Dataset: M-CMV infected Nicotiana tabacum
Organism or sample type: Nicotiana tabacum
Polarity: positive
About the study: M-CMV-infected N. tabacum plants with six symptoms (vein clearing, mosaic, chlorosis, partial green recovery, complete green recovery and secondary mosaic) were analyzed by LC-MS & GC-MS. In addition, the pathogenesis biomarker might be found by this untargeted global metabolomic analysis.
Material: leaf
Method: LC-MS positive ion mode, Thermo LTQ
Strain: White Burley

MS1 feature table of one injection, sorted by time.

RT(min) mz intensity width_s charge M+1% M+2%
2.67 369.0 3.1e6 2 1 19 4
2.67 368.2 1.0e6 2 - - -
2.67 184.2 6.2e5 3 - - -
2.67 385.3 3.3e5 2 - - -
2.69 516.4 1.0e5 5 1 32 -
2.72 344.2 1.2e5 2 1 19 -
2.75 212.2 9.6e4 2 - - -
2.75 347.3 9.5e4 2 1 35 15
2.75 195.9 9.9e4 6 - - -
2.76 266.2 1.7e5 8 1 19 -
2.78 398.1 1.3e5 2 - - -
2.78 200.1 2.7e7 2 1 10 -
2.78 202.0 8.9e6 2 1 9 -
2.78 398.8 9.9e5 2 1 13 -
2.78 400.9 6.2e5 2 1 26 20
2.78 222.1 1.6e5 3 1 16 -
2.79 400.2 3.3e5 3 - - -
2.79 478.0 1.1e5 2 1 28 -
2.82 95.6 3.5e5 6 - - -
2.82 406.0 9.3e4 2 1 30 11
2.83 169.1 2.0e5 4 - - -
2.83 370.1 1.9e5 2 - - -
2.83 430.4 1.1e5 2 1 28 13
2.84 312.2 1.1e5 2 - - -
2.85 252.1 8.7e4 2 1 16 -
2.87 293.2 1.3e5 2 1 19 -
2.88 288.1 6.9e5 2 1 16 5
2.89 388.3 1.1e5 2 1 31 21
2.89 204.1 2.7e5 2 - - -
2.90 700.2 1.3e5 2 1 39 12
2.91 96.0 7.3e5 10 - - -
2.91 312.1 1.8e5 2 1 15 8
2.91 219.2 2.2e5 2 1 19 5
2.93 217.2 2.0e5 2 - - -
2.96 377.3 2.8e5 2 1 22 6
2.99 488.2 9.7e4 2 - - -
2.99 244.1 7.9e6 2 1 16 -
2.99 246.1 7.5e6 2 1 10 1
2.99 486.8 2.8e5 2 - - -
2.99 490.8 2.6e5 2 1 22 -
2.99 268.1 1.0e5 2 1 17 11
2.99 266.1 9.4e4 2 1 16 -
3.00 488.9 4.1e5 2 1 36 -
3.02 387.0 1.0e5 2 1 20 -
3.03 197.1 5.5e5 2 - - -
3.03 95.6 3.3e5 5 - - -
3.03 198.1 1.9e5 2 - - -
3.03 214.0 1.6e5 2 1 25 26
3.04 196.1 6.5e5 2 - - -
3.04 432.4 1.4e5 2 1 21 11
3.04 218.2 1.1e5 2 - - -
3.04 213.0 9.8e4 2 - - -
3.04 195.3 9.8e4 3 - - -
3.05 406.1 3.2e5 2 1 20 5
3.05 411.3 1.1e5 2 1 29 25
3.07 256.1 1.3e5 2 1 17 -
3.07 517.6 1.0e5 6 - - -
3.08 96.0 6.8e5 7 - - -
3.08 162.1 1.3e5 2 - - -
3.10 220.2 1.7e5 2 1 18 -
3.11 164.1 8.7e4 32 - - -
3.13 182.2 1.1e5 2 - - -
3.14 487.2 1.0e5 7 - - -
3.15 280.3 1.5e5 2 - - -
3.15 503.1 8.7e4 6 - - -
3.16 537.1 1.5e5 3 1 38 13
3.16 476.6 1.1e5 2 1 37 17
3.17 201.2 2.1e5 2 - - -
3.17 432.2 9.7e4 2 1 30 -
3.19 238.3 1.6e5 2 - - -
3.19 193.1 1.0e5 2 - - -
3.19 436.7 1.8e5 3 - - -
3.21 204.2 1.3e5 2 - - -
3.21 449.0 8.9e4 3 - - -
3.22 234.1 9.2e6 2 1 12 2
3.22 217.2 1.3e6 2 1 10 -
3.22 455.1 6.1e5 2 1 22 5
3.22 449.7 5.0e5 2 1 12 -
3.22 239.1 3.6e5 3 1 11 -
3.22 704.2 1.5e5 2 1 38 11
3.22 139.1 8.8e4 2 - - -
3.23 96.0 7.9e5 3 - - -
3.24 280.2 1.3e5 3 1 19 -
3.25 188.2 1.8e5 2 - - -
3.26 266.1 4.2e5 2 1 12 -
3.29 241.1 1.5e5 2 - - -
3.30 236.1 1.9e6 2 1 11 2
3.30 487.1 1.1e5 5 - - -
3.33 321.1 1.0e5 2 1 24 -
3.35 704.2 1.6e5 2 1 23 13
3.35 302.2 1.3e5 2 - - -
3.36 96.0 8.2e5 10 - - -
3.36 642.2 1.3e5 2 1 21 5
3.38 238.2 1.4e5 2 - - -
3.39 321.1 1.1e5 2 1 24 7
3.41 95.6 2.8e5 6 - - -
3.42 837.7 8.6e4 4 1 49 21
3.43 305.3 8.9e4 2 1 23 -
3.44 473.5 4.1e5 2 1 30 8
3.44 426.6 1.1e5 2 - - -
3.44 443.7 9.7e4 4 - - -
3.44 151.1 1.2e6 2 - - -
3.44 152.1 2.5e5 2 1 18 -
3.46 150.1 1.0e5 2 - - -
3.46 192.1 3.1e5 2 1 10 -
3.46 197.1 1.7e5 2 - - -
3.46 214.0 1.1e5 2 1 15 -
3.49 266.3 1.3e5 2 1 18 -
3.56 390.4 4.9e5 2 1 33 6
3.56 480.1 1.6e5 2 1 21 -
3.56 485.4 1.5e5 2 1 29 -
3.56 569.7 1.4e5 2 1 23 -
3.57 389.3 7.6e5 2 - - -
3.57 388.4 9.5e4 2 - - -
3.59 199.0 7.6e6 2 1 16 2
3.59 218.2 1.2e6 2 1 16 4
3.59 204.1 7.8e5 2 1 18 -
3.59 384.0 2.8e5 2 1 28 8
3.60 198.0 2.6e7 2 - - -
3.60 181.2 5.4e6 2 - - -
3.60 203.1 2.5e6 2 - - -
3.60 377.7 1.6e6 2 1 34 9
3.60 182.2 1.3e6 2 1 15 3
3.60 180.3 7.6e5 3 - - -
3.60 383.1 5.5e5 2 - - -
3.60 382.3 1.7e5 2 - - -
3.60 376.2 1.7e5 2 - - -
3.61 180.2 7.2e5 4 - - -
3.61 376.6 3.2e5 2 - - -
3.61 136.1 1.3e5 4 1 19 -
3.61 610.9 1.3e5 2 - - -
3.61 361.0 1.1e5 2 - - -
3.61 135.1 5.1e5 4 - - -
3.61 202.2 2.5e5 3 - - -
3.61 179.3 9.8e4 2 - - -
3.62 95.6 2.8e5 4 - - -
3.62 196.1 2.0e5 4 - - -
3.62 475.5 1.1e5 3 1 27 -
3.64 242.1 8.9e4 2 1 24 -
3.66 262.3 6.5e5 2 1 18 5
3.66 322.2 1.4e5 2 1 19 -
3.66 300.4 9.6e4 2 - - -
3.67 96.0 8.0e5 6 - - -
3.68 519.2 9.5e4 2 1 25 -
3.75 371.1 1.9e5 2 1 23 8
3.75 393.3 1.1e5 2 1 28 -
3.76 280.2 1.9e5 2 1 19 -
3.78 522.4 3.4e5 2 - - -
3.78 523.4 2.6e5 2 1 44 12
3.80 96.1 1.0e6 4 - - -
3.82 316.1 1.3e5 2 1 23 12
3.82 151.1 2.1e5 3 - - -
3.83 150.1 7.3e5 2 - - -
3.83 167.0 1.9e5 2 - - -
3.83 181.9 1.6e5 2 - - -
3.83 172.0 8.9e4 2 - - -
3.83 299.0 8.8e4 2 - - -
3.84 180.0 3.7e5 3 - - -
3.85 378.1 1.0e5 2 1 36 -
3.86 254.1 2.3e5 2 1 15 -
3.90 474.0 1.7e5 2 1 31 -
3.90 457.1 1.3e5 2 1 26 -
3.91 479.4 9.6e4 2 1 30 -
3.91 105.9 1.1e5 61 - - -
3.92 194.2 3.1e5 2 - - -
3.93 228.0 3.1e5 2 1 14 -
3.93 233.2 1.2e5 2 - - -
3.95 246.3 3.0e5 2 1 19 -
3.97 206.1 9.7e5 2 1 11 3
3.97 211.1 2.6e5 2 1 16 -
3.97 189.1 9.0e4 2 - - -
3.98 196.0 1.8e5 3 - - -
3.99 320.0 1.8e5 2 - - -
3.99 302.2 1.3e5 2 - - -
3.99 97.8 1.2e5 191 - - -
3.99 325.3 8.7e4 2 - - -
4.00 319.0 3.1e5 2 - - -
4.00 301.3 1.8e5 2 - - -
4.00 324.3 1.8e5 2 - - -
4.01 195.0 2.7e5 2 - - -
4.02 190.1 3.6e5 2 1 12 -
4.02 221.9 3.5e5 3 1 18 16
4.02 227.1 2.1e5 2 - - -
4.02 172.2 1.5e5 2 - - -
4.02 204.1 1.2e5 3 - - -
4.02 173.1 9.6e4 3 - - -
4.04 280.3 4.0e5 2 1 21 15
4.05 95.3 1.3e5 5 - - -
4.06 246.2 9.8e4 3 - - -
4.12 244.0 3.5e5 2 1 15 -
4.12 249.1 1.2e5 2 - - -
4.12 821.2 1.1e5 2 1 42 -
4.15 95.9 7.8e5 9 - - -
4.17 209.2 1.3e5 2 - - -
4.18 294.0 2.3e5 2 1 27 -
4.18 348.2 1.4e5 2 1 22 -
4.19 96.7 3.2e6 177 - - -
4.19 483.3 1.5e5 2 1 31 11
4.21 278.3 9.5e6 2 1 21 2
4.21 591.2 1.5e5 2 1 38 27
4.21 342.3 8.6e4 2 - - -
4.23 212.0 1.4e6 2 1 23 3
4.23 195.2 1.4e5 2 - - -
4.25 96.0 8.1e5 9 - - -
4.28 450.3 1.2e6 2 1 23 5
4.28 455.4 7.0e5 2 1 22 6
4.31 318.1 2.0e5 2 1 15 -
4.33 246.3 7.9e5 2 1 15 2
4.34 359.3 1.1e5 2 1 40 -
4.35 190.0 1.2e5 2 - - -
4.36 290.4 3.1e5 2 1 22 -
4.36 344.4 1.3e5 2 1 25 -
4.36 372.1 1.1e5 3 1 21 -
4.39 220.1 1.2e5 2 1 16 -
4.39 96.1 1.1e6 4 - - -
4.42 234.2 1.9e5 2 1 22 -
4.44 200.2 1.2e5 2 - - -
4.45 807.4 1.5e5 2 1 42 15
4.47 358.4 2.3e5 2 1 30 -
4.50 195.1 1.2e5 3 - - -
4.52 347.3 1.4e5 2 1 35 14
4.54 403.3 1.0e5 2 1 22 11
4.55 374.2 9.5e4 2 1 29 -
4.56 372.4 2.2e5 2 1 39 -
4.57 95.7 5.3e5 3 - - -
4.57 470.3 2.8e6 2 1 26 6
4.57 475.4 7.9e5 2 1 22 8
4.57 453.4 1.0e5 2 1 35 14
4.58 394.3 5.8e5 2 1 22 6
4.58 399.3 2.3e5 2 1 28 6
4.61 227.1 2.9e6 2 1 15 2
4.61 232.2 1.2e5 2 - - -
4.62 226.0 9.3e6 2 - - -
4.62 209.2 1.0e6 2 - - -
4.62 433.8 8.7e5 2 1 24 10
4.62 231.2 4.0e5 2 - - -
4.62 210.2 3.4e5 2 1 16 -
4.62 208.2 3.1e5 2 - - -
4.62 432.5 1.7e5 3 - - -
4.62 439.2 8.8e4 2 - - -
4.63 433.5 6.4e5 2 - - -
4.63 224.4 1.2e5 2 - - -
4.63 225.1 5.8e5 3 - - -
4.64 490.2 1.1e6 2 1 24 6
4.64 495.3 1.6e5 2 1 28 6
4.64 390.1 1.0e5 2 - - -
4.66 502.1 1.7e5 2 1 30 -
4.66 255.9 1.1e5 2 1 24 -
4.67 331.1 8.2e5 2 - - -
4.67 332.1 3.4e5 2 1 35 8
4.67 314.2 1.8e5 2 - - -
4.67 336.4 1.4e5 2 - - -
4.67 315.3 1.2e5 2 1 33 -
4.67 426.3 9.9e4 2 1 26 -
4.67 337.4 8.9e4 2 - - -
4.68 330.4 1.5e5 3 - - -
4.68 268.3 9.0e4 2 - - -
4.75 507.5 1.4e5 2 1 28 -
4.75 502.2 2.1e5 2 1 35 -
4.76 805.5 2.2e5 2 1 47 22
4.77 216.0 4.3e5 2 1 16 9
4.77 199.1 1.9e5 2 - - -
4.77 221.2 8.8e4 2 - - -
4.78 93.0 1.2e5 155 - - -
4.78 95.5 2.7e5 3 - - -
4.82 274.4 2.2e6 2 1 19 2
4.82 673.4 1.7e5 2 - - -
4.82 346.2 3.3e6 2 1 19 3
4.82 318.5 9.8e5 2 1 19 3
4.82 679.1 7.6e5 2 1 16 6
4.82 351.3 7.2e5 2 1 20 -
4.82 673.7 2.7e5 3 - - -
4.82 674.3 1.4e5 1 1 69 -
4.82 213.1 1.3e5 2 - - -
4.82 311.2 1.0e5 2 - - -
4.83 158.2 2.8e5 2 1 20 -
4.83 362.4 2.5e5 2 1 25 -
4.83 310.2 1.3e5 2 - - -
4.85 244.2 5.6e5 2 1 20 5
4.85 214.3 9.6e4 2 - - -
4.85 266.2 1.5e5 2 1 24 15
4.87 230.3 3.1e5 2 1 20 -
4.88 282.3 2.0e5 2 1 20 7
4.88 450.3 1.4e5 2 - - -
4.88 186.2 9.3e5 2 1 13 2
4.88 288.4 4.6e5 2 1 19 17
4.88 228.3 4.3e5 2 1 23 -
4.88 445.3 9.4e4 2 1 35 13
4.92 345.4 1.8e5 2 - - -
4.92 287.3 1.7e5 2 - - -
4.93 340.2 1.2e5 3 - - -
4.93 288.4 7.8e5 2 1 20 -
4.93 304.2 1.1e5 18 - - -
4.94 393.4 4.2e5 3 1 24 7
4.94 388.1 2.6e5 3 1 34 -
4.95 291.3 2.4e5 2 1 21 -
4.95 348.2 1.9e6 2 1 19 3
4.95 353.4 5.5e5 2 1 23 -
4.95 404.1 5.0e5 2 1 24 4
4.95 213.1 9.4e4 2 - - -
4.95 244.4 8.6e4 2 - - -
4.96 225.2 1.5e5 2 - - -
4.96 371.3 1.2e5 2 - - -
4.97 277.3 1.2e5 1 - - -
4.98 158.1 1.1e5 2 - - -
4.99 302.4 1.0e6 2 1 20 -
4.99 346.5 4.6e5 2 1 35 -
4.99 390.6 9.9e4 1 - - -
5.00 502.1 1.0e5 2 1 46 -
5.00 887.8 9.5e4 2 1 59 -
5.02 95.7 4.7e5 6 - - -
5.02 345.4 1.1e5 5 - - -
5.03 316.5 4.7e5 3 1 36 -
5.03 356.1 3.3e5 3 1 36 -
5.04 361.4 2.2e5 3 1 26 14
5.05 311.2 1.8e5 2 - - -
5.05 318.4 2.5e5 2 1 22 -
5.05 360.2 1.2e5 2 - - -
5.07 328.2 4.4e5 2 1 18 -
5.07 330.5 3.8e5 2 1 29 -
5.07 284.5 2.1e5 2 1 25 -
5.07 333.4 1.2e5 3 - - -
5.07 298.5 9.1e4 2 - - -
5.07 374.5 9.6e4 2 - - -
5.08 626.2 4.7e5 2 1 27 10
5.08 631.5 4.0e5 2 1 34 10
5.08 275.2 1.8e5 2 1 23 -
5.09 372.5 1.3e5 2 - - -
5.10 343.4 1.3e5 2 - - -
5.12 332.1 1.1e6 2 1 23 -
5.12 337.2 5.0e5 2 - - -
5.12 652.2 1.1e5 3 1 33 -
5.12 436.4 9.0e4 2 - - -
5.13 432.2 2.9e6 2 1 23 4
5.13 437.4 4.2e5 2 1 28 7
5.13 845.8 1.8e5 1 1 42 -
5.13 851.1 1.7e5 1 - - -
5.13 294.2 1.1e5 2 - - -
5.13 358.5 9.1e4 2 - - -
5.14 248.1 2.5e5 2 1 17 -
5.14 751.4 1.2e5 2 - - -
5.14 759.1 1.0e5 2 - - -
5.14 338.0 3.7e5 2 1 21 -
5.14 303.3 3.3e5 2 - - -
5.14 343.3 2.6e5 2 1 28 -
5.14 330.3 1.3e5 2 - - -
5.14 673.5 9.7e4 2 1 47 -
5.15 400.6 1.2e5 2 1 39 -
5.16 640.2 1.3e6 2 1 27 7
5.16 645.4 9.8e5 2 1 33 10
5.17 639.6 1.1e5 4 - - -
5.18 328.1 3.7e5 2 1 22 -
5.18 333.3 1.7e5 2 1 31 -
5.19 86.8 4.2e5 73 - - -
5.19 305.3 2.1e5 2 1 27 -
5.19 345.5 2.1e5 2 - - -
5.19 287.3 2.0e5 2 - - -
5.20 464.2 1.3e5 2 1 24 -
5.21 244.1 4.1e5 3 1 15 -
5.21 687.5 2.7e5 2 1 44 10
5.21 682.3 1.2e5 3 - - -
5.21 370.2 1.2e5 3 1 35 -
5.23 654.3 1.4e6 2 1 28 9
5.23 659.5 1.1e6 2 1 31 8
5.23 591.6 4.0e5 2 1 36 8
5.23 653.6 2.1e5 2 - - -
5.23 374.1 1.7e5 2 1 37 27
5.24 324.5 8.2e6 2 1 22 3
5.24 323.6 1.5e6 2 - - -
5.24 346.4 1.0e6 2 1 24 5
5.24 647.3 7.6e5 2 1 37 11
5.24 669.4 4.6e5 1 1 40 -
5.24 646.4 3.4e5 1 - - -
5.24 668.4 1.2e5 2 - - -
5.25 95.7 2.5e5 2 - - -
5.25 322.5 1.8e5 2 - - -
5.25 330.2 1.7e5 2 - - -
5.25 682.7 1.0e5 1 - - -
5.25 645.6 9.8e4 2 - - -
5.25 296.3 1.7e5 2 - - -
5.25 301.2 1.2e5 2 - - -
5.25 294.2 1.0e5 2 - - -
5.26 235.2 1.3e5 2 1 21 -
5.27 340.3 1.1e6 2 1 22 4
5.27 701.5 3.0e5 2 1 31 9
5.27 345.4 2.5e5 3 - - -
5.27 339.5 2.2e5 3 - - -
5.27 696.4 1.2e5 2 1 49 -
5.27 478.3 1.1e5 2 1 28 -
5.27 671.5 1.1e5 2 1 41 -
5.27 249.3 1.1e5 2 1 27 -
5.28 338.4 4.3e5 4 - - -
5.29 360.2 1.2e6 2 1 19 5
5.29 365.3 3.6e5 2 1 24 -
5.29 95.4 1.0e5 3 - - -
5.29 706.9 8.7e4 2 - - -
5.30 359.6 2.0e5 3 - - -
5.31 255.4 1.8e5 2 1 20 -
5.31 287.3 1.4e5 2 - - -
5.31 312.2 8.8e4 2 - - -
